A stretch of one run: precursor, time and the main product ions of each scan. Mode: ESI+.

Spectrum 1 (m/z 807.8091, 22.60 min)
653.654 / 100; 733.659 / 58; 527.512 / 58; 357.369 / 48; 373.378 / 47;
339.392 / 30; 509.502 / 26; 789.742 / 21; 211.159 / 17; 435.426 / 8

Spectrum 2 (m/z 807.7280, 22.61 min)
653.559 / 100; 373.248 / 93; 527.557 / 82; 733.735 / 67; 211.039 / 49;
654.658 / 37; 509.446 / 28; 789.603 / 25; 528.496 / 24; 734.732 / 16

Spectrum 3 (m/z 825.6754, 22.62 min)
807.733 / 100; 673.794 / 93; 809.759 / 14; 823.658 / 14; 551.788 / 11;
457.432 / 9; 735.534 / 9; 753.769 / 8; 791.612 / 8; 806.639 / 8

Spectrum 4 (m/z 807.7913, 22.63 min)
653.490 / 100; 373.337 / 90; 527.473 / 78; 357.327 / 70; 733.739 / 62;
654.585 / 38; 211.096 / 30; 339.347 / 26; 734.700 / 25; 509.393 / 25

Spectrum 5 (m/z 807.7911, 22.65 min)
653.648 / 100; 733.666 / 94; 357.294 / 74; 373.323 / 70; 527.490 / 66;
211.115 / 29; 789.899 / 28; 339.277 / 27; 509.384 / 24; 734.688 / 20

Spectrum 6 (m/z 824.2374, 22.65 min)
551.542 / 100; 805.680 / 61; 821.765 / 60; 541.583 / 50; 550.539 / 44;
475.973 / 36; 552.820 / 30; 804.460 / 30; 780.669 / 28; 549.765 / 25

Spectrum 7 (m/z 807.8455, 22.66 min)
653.574 / 100; 527.336 / 95; 373.285 / 89; 733.543 / 85; 357.357 / 67;
654.590 / 46; 734.765 / 35; 509.349 / 34; 211.145 / 31; 339.393 / 30

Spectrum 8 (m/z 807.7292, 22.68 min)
653.553 / 100; 373.311 / 97; 527.405 / 86; 733.757 / 74; 357.396 / 67;
509.448 / 45; 211.108 / 35; 435.477 / 27; 453.457 / 21; 789.669 / 19

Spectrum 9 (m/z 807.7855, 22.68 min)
653.671 / 100; 527.382 / 95; 733.692 / 71; 357.315 / 69; 373.360 / 52;
211.155 / 31; 339.359 / 28; 509.391 / 24; 789.464 / 20; 435.467 / 19

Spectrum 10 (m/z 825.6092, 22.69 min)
673.720 / 100; 807.746 / 41; 824.024 / 11; 457.375 / 10; 809.743 / 9;
806.953 / 9; 671.857 / 7; 753.869 / 6; 551.505 / 5; 379.210 / 4

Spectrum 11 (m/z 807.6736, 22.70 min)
653.590 / 100; 527.395 / 80; 373.254 / 75; 733.613 / 58; 357.388 / 51;
509.392 / 30; 211.155 / 30; 654.660 / 28; 528.509 / 22; 734.742 / 21

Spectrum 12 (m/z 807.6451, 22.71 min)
527.459 / 100; 653.526 / 70; 733.683 / 57; 373.298 / 50; 339.404 / 33;
211.164 / 24; 435.450 / 18; 509.410 / 18; 789.760 / 16; 528.503 / 11

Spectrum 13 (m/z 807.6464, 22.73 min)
527.497 / 100; 373.303 / 96; 653.544 / 92; 357.359 / 70; 733.654 / 65;
211.089 / 41; 789.857 / 39; 339.272 / 34; 509.440 / 34; 528.520 / 33

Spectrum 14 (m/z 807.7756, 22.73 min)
653.545 / 100; 527.476 / 91; 733.611 / 69; 373.354 / 68; 357.302 / 57;
654.640 / 41; 509.390 / 34; 211.068 / 32; 734.747 / 22; 528.465 / 21

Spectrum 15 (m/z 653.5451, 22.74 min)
373.273 / 100; 374.446 / 15; 357.262 / 13; 339.163 / 10; 211.045 / 3

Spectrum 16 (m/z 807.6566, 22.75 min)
527.537 / 100; 653.504 / 72; 373.359 / 63; 733.673 / 53; 357.368 / 41;
509.478 / 25; 211.042 / 25; 789.762 / 22; 339.284 / 18; 654.466 / 15

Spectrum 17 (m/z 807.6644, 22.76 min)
527.403 / 100; 653.528 / 55; 733.580 / 43; 357.368 / 34; 337.350 / 20;
789.704 / 19; 509.445 / 16; 528.448 / 15; 211.209 / 13; 339.354 / 13

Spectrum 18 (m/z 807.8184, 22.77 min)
527.375 / 100; 653.601 / 82; 373.282 / 70; 733.598 / 69; 357.429 / 65;
654.658 / 34; 734.777 / 27; 211.071 / 26; 509.507 / 22; 528.495 / 22

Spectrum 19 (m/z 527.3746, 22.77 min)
173.104 / 100; 453.498 / 58; 155.111 / 26; 247.115 / 22; 355.218 / 19;
509.332 / 16; 454.546 / 15; 436.435 / 12; 373.217 / 9; 356.336 / 7

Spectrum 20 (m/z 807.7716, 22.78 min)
527.347 / 100; 653.615 / 59; 373.338 / 38; 733.697 / 36; 357.390 / 35;
211.132 / 25; 509.530 / 23; 528.475 / 22; 435.497 / 17; 453.515 / 14

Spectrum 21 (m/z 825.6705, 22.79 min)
673.712 / 100; 671.799 / 17; 549.542 / 15; 809.789 / 14; 457.494 / 9;
807.654 / 7; 455.420 / 7; 823.729 / 5; 753.893 / 5; 735.808 / 4

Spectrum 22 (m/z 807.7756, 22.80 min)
527.409 / 100; 373.258 / 56; 653.533 / 54; 357.363 / 43; 733.687 / 42;
654.513 / 29; 528.523 / 26; 211.092 / 23; 734.746 / 23; 509.479 / 20

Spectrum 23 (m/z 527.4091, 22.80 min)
173.117 / 100; 453.430 / 34; 247.224 / 23; 155.101 / 17; 509.422 / 16;
435.458 / 16; 229.145 / 8; 174.115 / 7; 373.200 / 4; 211.207 / 4

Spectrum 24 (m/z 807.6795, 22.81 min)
527.377 / 100; 373.277 / 22; 357.440 / 21; 528.502 / 19; 653.606 / 19;
509.388 / 13; 733.664 / 12; 435.435 / 11; 211.176 / 9; 453.434 / 9

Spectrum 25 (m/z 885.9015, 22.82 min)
527.448 / 100; 867.709 / 69; 868.751 / 46; 525.536 / 43; 866.755 / 41;
865.948 / 40; 545.433 / 40; 247.070 / 34; 883.648 / 32; 869.718 / 29

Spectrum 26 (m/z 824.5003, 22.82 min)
671.711 / 100; 672.663 / 27; 549.418 / 15; 806.709 / 15; 805.714 / 15;
822.807 / 15; 807.858 / 15; 733.859 / 7; 822.150 / 7; 653.753 / 6

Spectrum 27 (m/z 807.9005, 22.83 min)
527.482 / 100; 653.597 / 68; 373.326 / 57; 733.627 / 41; 357.306 / 36;
528.461 / 32; 654.652 / 28; 211.020 / 24; 509.450 / 23; 734.507 / 19

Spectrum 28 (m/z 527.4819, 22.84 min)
173.048 / 100; 453.390 / 58; 247.189 / 43; 155.091 / 29; 454.483 / 20;
373.304 / 16; 229.129 / 11; 509.323 / 11; 140.971 / 7; 510.557 / 6

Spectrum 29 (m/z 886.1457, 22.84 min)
527.378 / 100; 247.167 / 11; 525.460 / 10; 865.828 / 7; 867.678 / 7;
869.797 / 6; 868.598 / 4; 883.741 / 4; 528.367 / 3; 523.449 / 3

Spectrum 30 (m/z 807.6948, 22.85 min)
527.372 / 100; 653.600 / 39; 373.316 / 33; 528.433 / 24; 357.374 / 22;
509.413 / 21; 733.644 / 19; 211.067 / 19; 453.403 / 13; 789.766 / 11

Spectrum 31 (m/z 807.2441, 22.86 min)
527.430 / 100; 653.451 / 41; 373.267 / 35; 357.382 / 32; 733.702 / 32;
528.526 / 23; 211.060 / 19; 509.492 / 19; 339.259 / 17; 453.387 / 13

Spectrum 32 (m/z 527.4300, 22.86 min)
173.144 / 100; 453.442 / 41; 247.182 / 20; 155.111 / 20; 355.335 / 14;
373.437 / 10; 454.401 / 9; 509.315 / 7; 174.073 / 6; 356.377 / 4

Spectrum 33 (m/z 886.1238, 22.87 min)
527.407 / 100; 247.099 / 59; 525.384 / 28; 867.707 / 24; 869.747 / 15;
868.899 / 11; 545.480 / 9; 866.958 / 8; 526.292 / 7; 883.702 / 6

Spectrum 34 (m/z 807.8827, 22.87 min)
527.385 / 100; 373.268 / 48; 653.640 / 46; 357.373 / 30; 528.528 / 30;
733.665 / 27; 654.642 / 20; 509.478 / 15; 734.764 / 15; 211.062 / 15

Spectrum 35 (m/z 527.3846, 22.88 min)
173.139 / 100; 453.515 / 63; 247.184 / 35; 435.373 / 22; 373.445 / 21;
155.080 / 20; 509.455 / 16; 355.326 / 13; 454.393 / 11; 211.197 / 5

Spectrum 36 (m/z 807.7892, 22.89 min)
527.450 / 100; 373.270 / 30; 528.529 / 27; 653.465 / 25; 733.672 / 20;
210.966 / 12; 509.508 / 11; 453.423 / 10; 435.423 / 8; 339.347 / 7

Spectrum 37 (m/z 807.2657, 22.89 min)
527.382 / 100; 653.582 / 30; 373.296 / 29; 528.391 / 27; 733.643 / 24;
357.293 / 20; 211.044 / 14; 509.466 / 13; 453.385 / 10; 337.399 / 10

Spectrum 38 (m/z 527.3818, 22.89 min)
173.076 / 100; 453.461 / 62; 154.980 / 35; 373.309 / 26; 247.195 / 22;
355.344 / 18; 454.383 / 17; 509.465 / 11; 435.484 / 10; 374.412 / 7

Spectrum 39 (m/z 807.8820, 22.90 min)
527.447 / 100; 373.275 / 39; 653.512 / 38; 528.499 / 30; 733.675 / 26;
357.436 / 23; 211.119 / 19; 509.589 / 17; 734.774 / 13; 654.558 / 13

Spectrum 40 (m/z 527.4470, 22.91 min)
173.112 / 100; 453.432 / 48; 155.036 / 19; 435.392 / 15; 247.163 / 15;
373.431 / 13; 509.581 / 11; 355.309 / 9; 454.461 / 9; 174.083 / 8

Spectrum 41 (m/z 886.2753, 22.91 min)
247.032 / 100; 525.406 / 55; 527.435 / 29; 867.733 / 14; 545.512 / 11;
588.961 / 10; 526.488 / 9; 868.617 / 6; 851.917 / 6; 883.845 / 5

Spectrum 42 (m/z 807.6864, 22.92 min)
527.401 / 100; 653.620 / 27; 528.517 / 26; 373.232 / 25; 733.689 / 14;
211.127 / 13; 509.426 / 13; 357.348 / 10; 335.305 / 10; 453.303 / 8

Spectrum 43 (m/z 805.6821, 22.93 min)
527.398 / 100; 525.349 / 18; 528.543 / 16; 509.420 / 13; 373.258 / 9;
453.502 / 7; 211.213 / 6; 335.326 / 6; 526.465 / 5; 333.381 / 5

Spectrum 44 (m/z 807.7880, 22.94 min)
527.387 / 100; 373.373 / 35; 653.548 / 32; 733.619 / 26; 528.426 / 26;
357.293 / 20; 509.401 / 17; 211.071 / 15; 734.611 / 13; 339.327 / 11

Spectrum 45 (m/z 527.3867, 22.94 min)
173.152 / 100; 453.417 / 56; 355.378 / 32; 155.028 / 31; 373.398 / 25;
247.136 / 24; 435.423 / 13; 229.172 / 10; 509.310 / 9; 454.448 / 8

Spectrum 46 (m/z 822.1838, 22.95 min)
803.673 / 100; 527.422 / 33; 804.680 / 27; 802.726 / 27; 819.711 / 20;
549.632 / 13; 669.818 / 9; 801.608 / 8; 619.473 / 6; 525.160 / 6

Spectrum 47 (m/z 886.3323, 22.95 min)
247.122 / 100; 525.411 / 29; 589.005 / 11; 526.412 / 10; 545.517 / 9;
867.633 / 9; 527.549 / 7; 248.149 / 7; 868.748 / 4; 590.029 / 4

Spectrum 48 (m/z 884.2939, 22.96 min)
867.732 / 100; 864.969 / 85; 866.778 / 81; 881.839 / 72; 527.586 / 59;
863.891 / 58; 865.949 / 49; 849.838 / 46; 247.173 / 44; 713.956 / 42

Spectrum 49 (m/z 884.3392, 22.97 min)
247.181 / 100; 525.409 / 26; 865.416 / 18; 882.059 / 13; 849.833 / 9;
866.474 / 9; 848.816 / 9; 867.904 / 9; 864.284 / 8; 847.531 / 7

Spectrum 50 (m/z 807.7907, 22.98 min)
527.388 / 100; 528.413 / 34; 653.593 / 32; 373.302 / 32; 357.371 / 24;
733.614 / 20; 509.441 / 15; 734.630 / 14; 211.115 / 12; 654.619 / 12

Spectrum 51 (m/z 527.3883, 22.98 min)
173.009 / 100; 453.378 / 71; 373.315 / 28; 155.063 / 27; 247.108 / 22;
435.467 / 14; 454.477 / 13; 509.337 / 9; 355.223 / 7; 155.966 / 6

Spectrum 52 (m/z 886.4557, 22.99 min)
247.100 / 100; 525.462 / 19; 589.060 / 11; 526.446 / 7; 248.135 / 7;
545.513 / 5; 867.666 / 4; 868.816 / 3; 590.124 / 3; 524.814 / 3

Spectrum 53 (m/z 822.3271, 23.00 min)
803.704 / 100; 527.502 / 66; 804.778 / 39; 669.894 / 38; 549.520 / 38;
802.688 / 31; 819.707 / 27; 649.797 / 17; 820.642 / 14; 805.834 / 13

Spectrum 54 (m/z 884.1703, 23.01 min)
247.250 / 100; 881.860 / 53; 864.719 / 53; 867.979 / 42; 849.865 / 40;
865.527 / 32; 527.570 / 30; 851.860 / 29; 524.999 / 27; 611.449 / 17

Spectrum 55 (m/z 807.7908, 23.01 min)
527.405 / 100; 653.538 / 38; 528.370 / 36; 373.349 / 30; 357.270 / 26;
733.631 / 22; 211.189 / 15; 509.416 / 13; 654.654 / 11; 734.673 / 11

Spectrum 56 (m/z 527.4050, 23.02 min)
173.088 / 100; 453.370 / 43; 155.069 / 26; 247.103 / 23; 355.311 / 16;
373.144 / 14; 435.382 / 13; 509.622 / 13; 436.368 / 7; 454.255 / 7

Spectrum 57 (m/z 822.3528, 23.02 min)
803.581 / 100; 527.469 / 84; 669.649 / 63; 549.578 / 46; 819.842 / 35;
804.558 / 35; 802.597 / 31; 525.331 / 23; 649.839 / 21; 820.815 / 16

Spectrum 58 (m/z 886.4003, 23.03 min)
247.107 / 100; 589.187 / 15; 525.443 / 15; 545.427 / 6; 587.897 / 4;
867.819 / 3; 248.241 / 2; 867.143 / 2

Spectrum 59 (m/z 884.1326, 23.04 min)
247.076 / 100; 849.543 / 36; 881.752 / 30; 851.882 / 26; 867.564 / 25;
864.671 / 23; 589.140 / 22; 850.903 / 15; 865.768 / 13; 527.323 / 11

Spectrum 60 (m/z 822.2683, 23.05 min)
527.503 / 100; 803.611 / 91; 669.776 / 70; 549.426 / 35; 819.751 / 27;
247.147 / 23; 524.869 / 21; 649.755 / 16; 805.755 / 15; 804.686 / 11

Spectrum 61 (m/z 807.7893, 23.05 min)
527.435 / 100; 373.312 / 43; 653.484 / 38; 528.501 / 38; 733.638 / 31;
509.476 / 19; 211.048 / 17; 339.147 / 14; 654.624 / 13; 453.383 / 12

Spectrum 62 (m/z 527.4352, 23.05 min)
173.083 / 100; 453.509 / 59; 247.212 / 18; 435.288 / 17; 373.251 / 16;
454.436 / 16; 155.080 / 15; 509.475 / 15; 355.415 / 13; 229.154 / 9

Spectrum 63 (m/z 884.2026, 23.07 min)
247.100 / 100; 867.606 / 16; 881.807 / 12; 525.580 / 9; 588.790 / 8;
866.642 / 6; 611.371 / 6; 848.757 / 6; 863.771 / 5; 865.237 / 5

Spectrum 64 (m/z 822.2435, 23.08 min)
527.498 / 100; 803.719 / 94; 669.805 / 76; 549.468 / 73; 247.083 / 43;
524.897 / 32; 802.995 / 27; 649.780 / 21; 525.503 / 21; 819.707 / 20

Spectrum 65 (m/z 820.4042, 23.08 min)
619.458 / 100; 527.410 / 95; 591.363 / 93; 801.712 / 78; 802.717 / 64;
800.772 / 60; 247.057 / 51; 818.745 / 50; 803.685 / 47; 817.953 / 34

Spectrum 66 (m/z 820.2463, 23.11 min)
527.417 / 100; 619.578 / 98; 801.763 / 98; 591.536 / 94; 800.644 / 61;
817.693 / 46; 367.385 / 39; 802.607 / 38; 525.108 / 36; 247.089 / 35

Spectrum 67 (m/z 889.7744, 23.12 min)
611.506 / 100; 269.049 / 46; 612.485 / 28; 547.435 / 26; 545.428 / 10;
869.860 / 6; 871.788 / 6; 548.478 / 6; 735.845 / 5; 870.887 / 5

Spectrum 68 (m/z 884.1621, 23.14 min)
247.183 / 100; 867.846 / 20; 881.693 / 19; 611.531 / 17; 588.802 / 12;
269.163 / 10; 866.887 / 9; 864.645 / 8; 847.625 / 7; 525.501 / 7

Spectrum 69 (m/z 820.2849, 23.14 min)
619.395 / 100; 591.584 / 73; 801.659 / 69; 527.470 / 66; 800.939 / 66;
803.742 / 49; 802.690 / 43; 817.856 / 37; 247.180 / 36; 547.621 / 35

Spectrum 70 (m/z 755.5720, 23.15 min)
503.425 / 100; 385.235 / 82; 341.219 / 54; 711.635 / 46; 177.193 / 42;
265.173 / 40; 353.234 / 36; 667.466 / 34; 221.192 / 29; 309.168 / 28

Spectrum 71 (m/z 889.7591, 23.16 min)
611.525 / 100; 269.065 / 44; 612.515 / 26; 547.458 / 22; 545.414 / 12;
869.737 / 10; 871.651 / 8; 870.765 / 5; 548.473 / 5; 735.735 / 5

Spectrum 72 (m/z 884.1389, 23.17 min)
247.208 / 100; 611.538 / 35; 867.737 / 16; 847.740 / 10; 543.525 / 10;
269.130 / 8; 848.849 / 7; 527.470 / 7; 864.937 / 6; 589.067 / 6

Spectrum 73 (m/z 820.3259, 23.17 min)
619.462 / 100; 801.777 / 98; 591.541 / 81; 817.716 / 53; 818.700 / 44;
802.689 / 42; 800.678 / 37; 803.700 / 35; 247.149 / 35; 547.320 / 25

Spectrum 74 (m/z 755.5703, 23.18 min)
503.443 / 100; 341.324 / 72; 385.266 / 64; 667.516 / 56; 711.556 / 46;
309.230 / 40; 265.206 / 39; 353.277 / 33; 177.228 / 33; 504.511 / 22

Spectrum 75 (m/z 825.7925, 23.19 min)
547.395 / 100; 269.165 / 52; 548.371 / 24; 549.421 / 23; 671.713 / 8;
177.056 / 5; 550.522 / 5; 672.842 / 3; 823.736 / 3; 545.539 / 3

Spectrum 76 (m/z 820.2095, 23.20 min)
619.466 / 100; 591.305 / 88; 801.719 / 87; 667.813 / 67; 592.509 / 66;
817.769 / 60; 818.648 / 39; 205.199 / 34; 601.437 / 27; 799.832 / 27

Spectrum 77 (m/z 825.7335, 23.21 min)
547.396 / 100; 269.130 / 49; 548.406 / 23; 549.498 / 16; 671.720 / 6;
177.078 / 5; 550.576 / 4; 545.373 / 3; 823.765 / 3; 672.821 / 3

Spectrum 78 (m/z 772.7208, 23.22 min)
755.612 / 100; 756.602 / 45; 755.006 / 14; 753.508 / 12; 503.432 / 8;
385.243 / 6; 757.642 / 6; 309.283 / 5; 341.308 / 4; 711.593 / 4

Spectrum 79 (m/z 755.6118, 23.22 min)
503.425 / 100; 385.217 / 67; 341.279 / 52; 177.161 / 42; 711.506 / 38;
265.260 / 35; 309.247 / 33; 353.253 / 31; 667.534 / 28; 221.275 / 22

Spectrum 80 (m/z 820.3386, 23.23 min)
619.422 / 100; 667.600 / 72; 547.515 / 61; 524.881 / 58; 247.118 / 54;
801.745 / 50; 591.397 / 50; 592.538 / 40; 543.381 / 36; 803.835 / 31

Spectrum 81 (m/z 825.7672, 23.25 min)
547.405 / 100; 269.103 / 55; 548.414 / 23; 549.484 / 14; 177.005 / 5;
671.735 / 4; 545.448 / 4; 550.492 / 4; 270.112 / 3

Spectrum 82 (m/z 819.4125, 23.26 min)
619.448 / 100; 591.508 / 43; 205.041 / 32; 667.809 / 32; 799.478 / 31;
817.773 / 24; 816.761 / 21; 249.199 / 18; 800.374 / 18; 801.819 / 17

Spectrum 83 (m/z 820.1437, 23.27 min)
543.531 / 100; 619.385 / 95; 269.153 / 68; 547.458 / 65; 667.782 / 61;
591.494 / 60; 800.702 / 49; 803.823 / 42; 545.429 / 40; 817.638 / 29

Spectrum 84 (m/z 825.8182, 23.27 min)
547.380 / 100; 269.083 / 54; 548.430 / 22; 549.491 / 12; 545.414 / 5;
177.080 / 5; 671.776 / 4; 550.558 / 3; 270.118 / 3

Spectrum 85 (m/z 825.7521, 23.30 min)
547.430 / 100; 269.104 / 48; 549.550 / 14; 545.386 / 12; 177.073 / 5;
548.515 / 5; 671.780 / 4; 546.443 / 3; 550.529 / 3; 823.761 / 2

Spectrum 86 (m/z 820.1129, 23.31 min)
543.419 / 100; 547.401 / 96; 619.333 / 70; 269.098 / 61; 817.930 / 44;
667.741 / 40; 545.520 / 40; 591.545 / 31; 801.672 / 22; 800.620 / 19

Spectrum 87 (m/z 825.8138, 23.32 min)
547.451 / 100; 269.052 / 55; 548.398 / 20; 549.457 / 10; 545.445 / 8;
177.099 / 4; 671.688 / 4; 270.128 / 3; 550.480 / 2; 672.760 / 2

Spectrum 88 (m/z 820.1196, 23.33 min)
543.467 / 100; 547.592 / 90; 545.515 / 55; 269.080 / 48; 667.694 / 45;
619.303 / 34; 591.479 / 31; 803.666 / 18; 801.986 / 14; 620.388 / 14

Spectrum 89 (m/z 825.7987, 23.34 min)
547.457 / 100; 269.082 / 59; 548.445 / 22; 545.419 / 9; 549.438 / 8;
671.581 / 4; 177.081 / 4; 550.360 / 3; 270.144 / 2

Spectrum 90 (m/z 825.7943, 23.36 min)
547.425 / 100; 269.145 / 56; 548.466 / 16; 545.434 / 15; 549.498 / 10;
546.585 / 8; 177.090 / 5; 671.719 / 4; 270.200 / 3; 550.590 / 2

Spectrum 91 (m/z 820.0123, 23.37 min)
543.491 / 100; 547.493 / 72; 269.181 / 60; 545.477 / 36; 667.732 / 30;
619.472 / 18; 591.376 / 14; 247.133 / 11; 803.758 / 10; 802.676 / 8

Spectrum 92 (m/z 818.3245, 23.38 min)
591.553 / 100; 799.716 / 98; 619.419 / 82; 798.780 / 74; 547.580 / 60;
800.733 / 55; 221.248 / 53; 545.410 / 45; 620.402 / 44; 575.810 / 42

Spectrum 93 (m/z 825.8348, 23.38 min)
547.348 / 100; 269.082 / 56; 548.374 / 23; 545.464 / 16; 549.425 / 8;
176.954 / 5; 671.680 / 4; 270.188 / 3

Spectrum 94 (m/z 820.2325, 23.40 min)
543.443 / 100; 269.131 / 62; 547.433 / 62; 545.520 / 36; 247.218 / 23;
667.707 / 17; 524.899 / 8; 801.600 / 8; 619.531 / 6; 177.131 / 6

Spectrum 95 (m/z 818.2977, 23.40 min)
619.456 / 100; 591.508 / 81; 816.689 / 60; 800.645 / 52; 799.735 / 46;
205.236 / 41; 592.535 / 36; 381.043 / 35; 798.828 / 35; 547.584 / 27

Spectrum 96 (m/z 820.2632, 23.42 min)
543.443 / 100; 269.012 / 64; 547.433 / 57; 247.190 / 39; 545.406 / 28;
667.658 / 15; 524.871 / 8; 523.118 / 7; 524.023 / 6; 177.114 / 6

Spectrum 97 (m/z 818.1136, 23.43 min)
591.448 / 100; 547.377 / 83; 800.716 / 79; 619.471 / 75; 815.827 / 64;
799.620 / 52; 798.892 / 49; 545.616 / 33; 503.456 / 32; 543.403 / 31

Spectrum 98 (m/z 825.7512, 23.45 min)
547.494 / 100; 269.072 / 73; 545.513 / 40; 548.373 / 24; 546.695 / 16;
549.402 / 8; 177.134 / 6; 270.189 / 4; 669.717 / 3; 671.758 / 2

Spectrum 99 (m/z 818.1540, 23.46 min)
815.837 / 100; 247.236 / 69; 591.524 / 65; 799.700 / 64; 547.458 / 48;
801.804 / 35; 800.658 / 33; 619.482 / 33; 797.995 / 31; 545.467 / 28

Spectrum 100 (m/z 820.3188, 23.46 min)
543.478 / 100; 269.056 / 50; 547.375 / 44; 247.230 / 29; 545.428 / 21;
667.651 / 10; 523.085 / 6; 177.114 / 5; 524.953 / 5; 524.124 / 4

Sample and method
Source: Halalkaliarchaeum desulfuricum
Mass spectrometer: LTQ XL
Material: archaeal biomass lipid extract
Setting: hypersaline lake isolate
Project: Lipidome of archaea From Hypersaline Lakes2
